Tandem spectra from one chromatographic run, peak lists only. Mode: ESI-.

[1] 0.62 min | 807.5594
730.5487	100
61.9876	98
807.5703	33
804.5823	20
731.5403	9
776.5405	9
733.5255	9
733.5521	9
722.4967	7
731.5137	7
744.5535	7
702.4911	5
702.5209	5
733.5826	5
805.5391	5
804.5385	5
129.0543	4
130.0571	4

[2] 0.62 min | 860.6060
129.0575	100
860.5948	36
807.5703	14
807.5304	12
730.5525	9
807.4825	8
716.5114	7
807.5464	5
717.5160	4
61.9865	3
253.2164	3
659.4668	3
702.5470	3
722.5080	3
732.5287	3
733.5521	3
786.5732	3
786.5969	3

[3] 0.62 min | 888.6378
129.0559	100
888.6439	59
860.6031	26
744.5381	20
716.5114	20
861.6092	6
860.5454	6
807.4905	3
807.5424	3
130.0587	2
157.1237	2
255.2306	2
281.2463	2
645.4620	2
699.4852	2
730.5373	2
730.5753	2
745.5392	2

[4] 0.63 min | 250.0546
130.0699	100
69.0002	67
112.9945	67
113.9930	67
116.9858	67
132.0114	67
116.9949	33
154.9717	33
220.1429	33

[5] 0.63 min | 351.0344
79.9575	100
287.0707	100
61.9898	67
96.9610	67
250.1469	67
269.0570	67
287.0588	67
59.0161	33
255.2305	33

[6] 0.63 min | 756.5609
700.5149	100
281.2487	53
267.2370	18
701.5342	18
253.2142	14
492.3092	11
61.9920	7
254.2146	7
255.2305	7
674.5157	7
698.4969	7
701.5119	7
241.2120	4
251.1992	4
279.2258	4
280.2316	4
282.2464	4
293.2435	4

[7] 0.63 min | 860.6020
129.0559	100
860.5907	48
756.5601	10
716.5226	10
728.5523	7
716.4963	6
830.5884	5
831.5160	5
688.5098	4
728.5751	4
786.5732	4
831.4755	4
831.5970	4
831.6213	4
281.2463	2
645.4405	2
687.5478	2
688.5392	2

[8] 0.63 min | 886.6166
129.0543	100
860.5907	35
886.6051	34
742.5380	11
716.5001	8
861.5391	6
861.5927	6
861.6215	6
180.0322	4
756.5369	4
830.6046	4
831.5970	4
831.6335	4
860.4835	4
861.6380	4
860.5289	4
59.0107	2
61.9898	2

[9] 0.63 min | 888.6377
129.0559	100
888.6354	60
744.5573	10
716.5189	8
886.6177	6
130.0587	4
742.5380	4
860.5989	4
886.5842	4
281.2487	3
744.5994	3

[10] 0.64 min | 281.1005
129.0559	100
96.9623	38
68.9944	19
79.9563	19
151.0351	19
180.0322	19
61.9854	9
112.9840	9

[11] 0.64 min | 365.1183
169.0986	100
255.1116	38
174.0570	21
137.0734	21
149.0660	19
114.0365	17
109.0769	14
117.0360	13
211.1265	10
283.2624	7
287.1422	6
41.9981	5
132.0130	5
351.0288	5
61.9887	4
171.0907	4
57.9758	3
82.0289	3

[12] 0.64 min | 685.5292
685.5265	100
59.0139	3
168.0460	3
78.9568	2
253.2142	2
683.3539	2
267.2301	1
371.0485	1
371.0728	1
445.2089	1
450.2425	1
683.3943	1

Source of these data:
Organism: Homo sapiens
Acquired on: ABI Sciex 6600 TripleTOF
Material: Cultured cells
Strain: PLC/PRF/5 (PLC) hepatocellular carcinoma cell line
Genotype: circLARP2 knockout
Run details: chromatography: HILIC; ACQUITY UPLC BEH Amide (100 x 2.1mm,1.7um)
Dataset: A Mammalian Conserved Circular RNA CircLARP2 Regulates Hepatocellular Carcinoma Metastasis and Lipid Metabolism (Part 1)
